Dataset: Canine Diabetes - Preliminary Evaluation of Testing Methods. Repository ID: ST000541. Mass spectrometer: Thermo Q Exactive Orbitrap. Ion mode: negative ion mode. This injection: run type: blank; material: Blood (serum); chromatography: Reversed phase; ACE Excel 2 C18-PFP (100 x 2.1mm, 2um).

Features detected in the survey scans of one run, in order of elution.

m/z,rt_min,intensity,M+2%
241.1444,10.82,3.8e4,-
489.1039,10.83,4.3e4,-
258.9156,10.84,8.8e4,-
169.0870,10.84,7.5e4,-
93.0074,10.87,9.9e4,-
369.1217,10.87,4.7e4,-
164.0841,10.87,3.7e4,-
401.1326,10.87,1.1e5,-
350.0690,10.87,6.0e4,-
229.0618,10.87,2.9e5,-
266.1164,10.87,1.3e5,-
84.0811,10.87,1.0e5,-
356.0861,10.87,5.3e4,-
156.2704,10.87,5.1e4,-
98.9954,10.87,4.0e4,-
336.0828,10.87,3.9e4,-
276.1449,10.88,2.2e5,-
461.2868,10.88,2.0e5,-
326.1276,10.88,1.3e5,-
428.0849,10.88,1.2e5,-
157.0639,10.88,1.2e5,-
376.0695,10.88,9.8e4,39
551.2557,10.88,6.8e4,-
314.1835,10.88,6.4e4,-
356.0127,10.88,5.6e4,-
545.2391,10.88,5.5e4,-
564.2931,10.88,5.1e4,-
119.0251,10.88,5.1e4,-
159.0673,10.88,4.4e4,-
268.1131,10.88,4.2e4,-
358.0098,10.88,3.3e4,-
190.9914,10.88,3.0e4,-
163.0625,10.88,1.3e5,-
131.0362,10.88,1.1e5,-
130.0411,10.88,1.1e5,-
118.0410,10.88,7.6e4,-
431.2280,10.88,7.3e4,-
121.0520,10.88,6.7e4,-
434.1017,10.88,6.5e4,-
328.1157,10.88,6.5e4,-
133.0520,10.88,5.2e4,-
123.0564,10.88,4.8e4,-
150.0673,10.88,4.7e4,-
166.0619,10.88,4.2e4,-
177.0783,10.88,3.4e4,-
155.8656,10.88,3.3e4,-
202.0733,10.88,3.2e4,-
187.0622,10.88,3.1e4,-
149.0469,10.88,6.0e4,-
157.0519,10.88,5.9e4,-
132.0568,10.88,5.9e4,-
489.1033,10.88,5.3e4,-
128.8779,10.88,3.6e4,-
138.0673,10.88,3.4e4,-
187.1339,10.90,1.5e5,-
144.9432,10.92,3.4e4,-
309.1706,10.93,8.1e4,-
88.0036,10.93,8.7e4,-
297.0463,10.93,3.6e4,-
170.9442,10.94,9.0e4,-
90.9800,10.94,3.4e4,-
154.8986,10.94,3.2e4,-
248.9603,10.95,1.9e5,-
365.2097,10.95,1.9e5,32
459.1913,10.95,6.9e4,-
387.1917,10.95,6.0e4,40
465.2078,10.95,5.1e4,-
128.9597,10.95,4.3e4,-
84.9902,10.95,3.1e4,-
271.1914,10.96,3.2e4,-
162.0196,10.96,6.7e4,-
194.0457,10.96,5.2e4,-
301.1657,10.96,4.9e4,-
203.1289,10.96,4.4e4,-
82.0293,10.96,3.1e4,-
297.1706,10.97,3.1e4,-
333.1455,10.97,1.7e5,-
387.1561,10.99,5.9e4,-
251.1264,10.99,5.4e4,-
180.8996,10.99,1.2e5,-
102.9488,10.99,6.0e4,-
121.9441,10.99,5.1e4,-
182.8966,10.99,3.7e4,-
431.2282,11.02,4.0e4,-
183.0045,11.03,1.7e5,-
300.9020,11.03,3.1e4,-
152.0354,11.04,3.9e4,-
93.0074,11.05,9.6e4,-
450.2790,11.05,9.1e4,-
88.0036,11.05,8.5e4,-
256.1917,11.06,4.1e4,-
365.2097,11.07,2.2e5,31
439.2467,11.07,1.4e5,31
82.9536,11.07,6.4e4,-
465.2080,11.07,6.4e4,-
387.1916,11.07,6.2e4,35
459.1913,11.07,6.2e4,-
90.9807,11.07,3.6e4,-
129.9758,11.08,1.9e5,-
91.0261,11.08,3.7e4,-
197.9631,11.08,1.0e5,-
114.9897,11.08,6.8e4,-
173.1181,11.08,3.8e4,-
403.2698,11.08,6.4e4,-
215.1650,11.09,4.0e4,-
179.0712,11.11,1.6e5,-
180.0794,11.11,1.1e5,-
181.0875,11.11,4.7e4,-
213.1494,11.11,3.2e4,-
98.0244,11.13,6.8e4,-
375.1171,11.14,1.7e5,-
189.0669,11.14,1.4e5,-
233.0566,11.14,6.8e4,-
146.0611,11.14,4.9e4,-
144.0452,11.14,3.7e4,-
239.0595,11.15,1.9e5,-
275.0362,11.15,3.1e4,-
301.1655,11.16,4.5e4,-
240.0596,11.16,3.3e4,-
243.1599,11.17,1.5e5,-
91.0296,11.17,5.3e4,-
356.1325,11.17,4.9e4,-
214.0721,11.18,1.8e5,-
401.1324,11.19,3.7e4,-
88.9877,11.20,2.1e5,-
140.9862,11.20,1.6e5,-
237.0743,11.21,1.2e5,-
211.1339,11.21,5.1e4,-
125.0972,11.21,8.0e4,-
299.1862,11.21,5.8e4,-
136.9097,11.24,5.6e4,-
93.0074,11.25,8.7e4,-
397.0406,11.26,3.4e4,-
285.1256,11.28,3.3e4,-
90.9332,11.29,4.6e4,-
138.8905,11.29,3.2e4,-
199.0974,11.29,6.5e4,-
356.1326,11.29,5.1e4,-
288.1452,11.30,2.9e5,-
214.0721,11.30,2.2e5,-
171.0664,11.30,1.3e5,-
98.0244,11.30,6.3e4,-
88.9877,11.30,1.9e5,-
326.9031,11.31,3.1e4,-
187.1338,11.31,8.6e4,-
237.1131,11.31,3.8e4,-
280.1684,11.32,4.9e4,-
136.8945,11.32,6.8e4,-
145.9417,11.32,6.3e4,-
188.9515,11.33,8.7e4,72
207.9311,11.33,4.5e4,-
349.1404,11.33,1.7e5,-
272.1865,11.33,3.8e4,-
343.2602,11.34,5.6e4,-
290.1972,11.34,1.4e5,-
229.1443,11.34,3.8e4,-
221.0818,11.35,9.5e4,-
194.9242,11.35,1.2e5,-
146.9234,11.36,3.0e5,-
90.9802,11.36,3.4e4,-
189.9315,11.37,9.7e4,-
260.9160,11.37,5.9e4,-
317.1140,11.37,3.1e4,-
192.9286,11.37,2.8e5,-
148.9188,11.37,1.2e5,-
188.9331,11.38,5.0e4,-
329.2330,11.38,2.4e5,-
146.9660,11.38,1.4e5,-
119.9470,11.39,1.5e5,-
231.9315,11.39,9.6e4,-
152.0354,11.39,5.3e4,-
167.9318,11.39,3.0e4,-
170.8708,11.39,9.9e4,-
102.9333,11.39,5.5e4,-
239.1289,11.39,3.6e4,-
126.8810,11.40,5.3e4,-
802.5610,11.40,3.2e4,-
349.1020,11.40,2.6e5,-
390.0690,11.40,5.1e4,-
384.0542,11.40,4.7e4,-
478.0417,11.40,3.7e4,-
462.0695,11.40,1.1e5,-
468.0850,11.40,5.4e4,-
368.0439,11.40,3.3e4,-
410.0534,11.41,1.4e5,-
687.2119,11.41,3.7e4,-
384.0832,11.41,4.5e4,-
619.2236,11.41,1.6e5,-
360.1112,11.41,1.2e5,-
311.1856,11.41,5.1e4,-
681.1963,11.41,3.1e4,-
838.3527,11.42,2.0e5,-
189.7789,11.42,1.6e5,-
391.9930,11.42,1.6e5,-
613.2073,11.42,1.5e5,-
366.0494,11.42,1.1e5,-
264.5765,11.42,9.0e4,-
629.1809,11.42,6.4e4,-
412.0559,11.42,6.3e4,-
389.9960,11.42,2.2e5,-
832.3332,11.42,9.8e4,-
364.0482,11.42,6.4e4,-
146.0612,11.42,5.6e4,-
619.1522,11.42,3.8e4,-
92.0066,11.42,2.5e5,-
88.9876,11.42,1.8e5,-
98.9955,11.42,1.1e5,-
118.0661,11.42,8.3e4,-
152.0463,11.42,6.9e4,-
164.0716,11.42,3.1e4,-
362.1001,11.43,3.0e5,-
877.3619,11.43,1.7e5,-
348.1662,11.43,6.8e4,-
315.1805,11.43,3.1e5,-
93.0074,11.43,1.1e5,-
871.3449,11.43,9.2e4,-
658.2351,11.43,7.3e4,-
164.8359,11.43,1.7e5,-
916.3728,11.43,1.1e5,-
652.2186,11.44,8.9e4,-
910.3547,11.44,7.5e4,-
429.0068,11.44,1.6e5,-
185.0581,11.44,5.9e4,-
360.1572,11.44,1.1e5,-
165.0193,11.44,3.1e4,-
100.0034,11.45,2.2e5,-
340.1144,11.45,2.0e5,-
108.0201,11.45,7.3e4,-
187.0976,11.45,3.9e4,-
109.0406,11.45,3.0e5,-
88.9876,11.45,2.6e5,-
130.0657,11.45,2.6e5,-
122.0360,11.45,2.4e5,-
949.3686,11.45,2.2e5,-
145.0518,11.45,2.1e5,-
163.0626,11.45,1.5e5,-
131.0364,11.45,1.5e5,-
116.0501,11.45,1.4e5,-
423.0943,11.45,8.4e4,-
149.0467,11.45,6.9e4,-
125.0355,11.45,6.7e4,-
123.9021,11.45,6.5e4,-
133.0520,11.45,6.4e4,-
645.2315,11.45,4.1e4,-
161.0469,11.45,3.9e4,-
691.2307,11.45,1.9e5,-
388.1134,11.45,1.6e5,-
366.1312,11.45,7.1e4,-
709.2009,11.45,3.9e4,-
933.4029,11.46,2.7e5,26
229.4216,11.46,8.9e4,-
965.3365,11.46,7.0e4,-
185.0719,11.46,4.2e4,-
319.1301,11.46,1.5e5,-
707.2008,11.46,6.1e4,-
227.1282,11.46,3.1e4,-
399.1220,11.46,2.7e5,-
363.0910,11.46,2.0e5,-
697.2453,11.46,1.0e5,-
232.0699,11.46,8.0e4,-
302.5787,11.46,7.8e4,-
82.9714,11.46,7.5e4,-
228.6966,11.46,7.4e4,-
430.0118,11.46,5.2e4,-
431.0046,11.46,1.2e5,-
697.1739,11.46,6.6e4,-
387.1769,11.46,4.3e4,-
449.0649,11.47,1.4e5,71
423.0647,11.47,6.0e4,-
155.1076,11.47,4.8e4,-
699.1696,11.47,4.5e4,-
501.0809,11.47,9.3e4,-
429.0819,11.47,6.1e4,-
417.1294,11.47,3.5e4,-
170.8709,11.48,1.1e5,-
507.0963,11.48,4.8e4,-
248.9798,11.48,4.5e4,-
144.9919,11.48,4.3e4,-
171.0670,11.48,3.5e4,-
172.8676,11.48,6.9e4,-
128.8778,11.48,4.2e4,-
213.0152,11.49,1.2e5,-
126.8810,11.49,5.0e4,-
120.0567,11.49,9.5e4,-
113.0355,11.49,4.0e4,-
287.1860,11.49,3.1e4,-
170.9442,11.50,8.3e4,-
121.0295,11.50,6.4e4,-
158.9785,11.50,1.3e5,-
232.9146,11.50,5.8e4,-
183.1025,11.50,3.2e4,-
164.9569,11.51,7.6e4,-
265.1421,11.51,5.7e4,-
320.8865,11.51,3.3e4,-
387.2863,11.51,1.7e5,-
146.9610,11.51,1.1e5,-
178.9489,11.51,7.1e4,-
92.0250,11.52,2.3e5,-
114.9899,11.53,6.8e4,-
88.0036,11.53,6.6e4,-
136.9097,11.53,5.5e4,-
304.9139,11.53,5.3e4,-
258.9156,11.54,7.8e4,-
378.9182,11.54,3.7e4,-
331.2491,11.54,8.0e4,-
310.9309,11.55,8.5e4,-
270.2073,11.56,7.4e4,-
94.9247,11.56,4.3e4,-
115.0149,11.56,3.2e4,-
180.8996,11.56,1.0e5,-
201.1496,11.56,7.7e4,-
166.9243,11.57,1.0e5,-
75.0082,11.57,3.9e4,-
104.9537,11.59,1.9e5,-
102.9487,11.60,6.0e4,-
257.1758,11.60,4.7e4,-
94.9804,11.61,3.7e4,-
335.1250,11.62,3.3e4,-
207.1026,11.63,6.8e4,-
188.9332,11.63,4.8e4,-
251.0925,11.64,6.9e4,-
465.2083,11.64,4.8e4,-
88.9877,11.65,1.5e5,-
111.0200,11.65,4.2e4,-
90.9801,11.65,3.6e4,-
253.1445,11.65,1.6e5,-
365.2098,11.65,1.3e5,36
387.1919,11.65,4.6e4,35
267.0660,11.66,4.6e4,-
237.1131,11.66,4.3e4,-
459.1914,11.66,4.2e4,-
98.0244,11.67,6.1e4,-
93.0074,11.67,9.7e4,-
107.0249,11.68,5.6e4,-
118.0410,11.68,5.2e4,-
140.0465,11.68,5.2e4,-
95.0248,11.68,4.2e4,-
138.0673,11.68,3.1e4,-
331.2497,11.69,1.1e5,-
500.2785,11.71,3.1e4,-
326.9032,11.72,3.2e4,-
238.9316,11.73,4.9e4,-
90.9813,11.73,3.1e4,-
127.8737,11.73,3.2e4,-
93.0074,11.76,9.1e4,-
311.1863,11.77,2.1e5,-
193.0869,11.78,7.4e4,-
253.1808,11.80,4.3e4,-
325.2018,11.81,1.2e5,-
90.9332,11.81,6.8e4,-
313.1656,11.81,3.1e4,-
93.0074,11.83,8.4e4,-
236.1417,11.83,3.1e4,-
316.9477,11.84,5.9e4,-
287.2227,11.84,4.5e4,-
241.1445,11.85,6.3e4,-
207.1389,11.85,1.6e5,-
201.9912,11.87,1.4e5,39
331.2491,11.89,1.3e5,-
307.1550,11.90,9.6e4,-
90.9805,11.90,3.3e4,-
128.9597,11.91,3.9e4,-
88.9877,11.91,1.2e5,-
92.9280,11.91,6.9e4,-
117.0194,11.93,6.2e4,-
401.2939,11.93,3.7e4,33
123.0565,11.94,3.7e4,-
237.1165,11.95,3.5e4,-
240.0877,11.95,1.8e5,-
197.0819,11.95,1.0e5,-
248.9603,11.96,1.7e5,-
382.1483,11.96,4.7e4,-
93.0074,11.96,8.9e4,-
207.9311,11.99,4.3e4,-
101.0241,11.99,3.1e4,-
257.1758,12.00,1.5e5,-
183.1025,12.01,5.1e4,-
201.1495,12.01,4.5e4,-
377.1580,12.01,3.7e4,-
90.9332,12.03,7.8e4,-
93.0074,12.03,8.6e4,-
213.0557,12.05,7.7e4,-
166.0510,12.05,4.4e4,-
191.1077,12.06,3.4e4,-
90.9332,12.06,7.5e4,-
279.1600,12.06,6.8e4,-
261.1493,12.07,3.2e4,-
500.2782,12.08,3.7e4,-
211.1339,12.09,3.2e4,-
236.1417,12.09,9.3e4,-
177.0920,12.09,8.0e4,-
236.1055,12.11,1.4e5,-
221.1543,12.11,1.3e5,-
329.1523,12.11,1.3e5,31
220.1458,12.11,7.1e4,-
351.1343,12.11,5.7e4,34
429.1509,12.11,5.4e4,-
273.2071,12.11,7.5e4,-
423.1336,12.11,3.8e4,-
395.2437,12.12,8.6e4,-
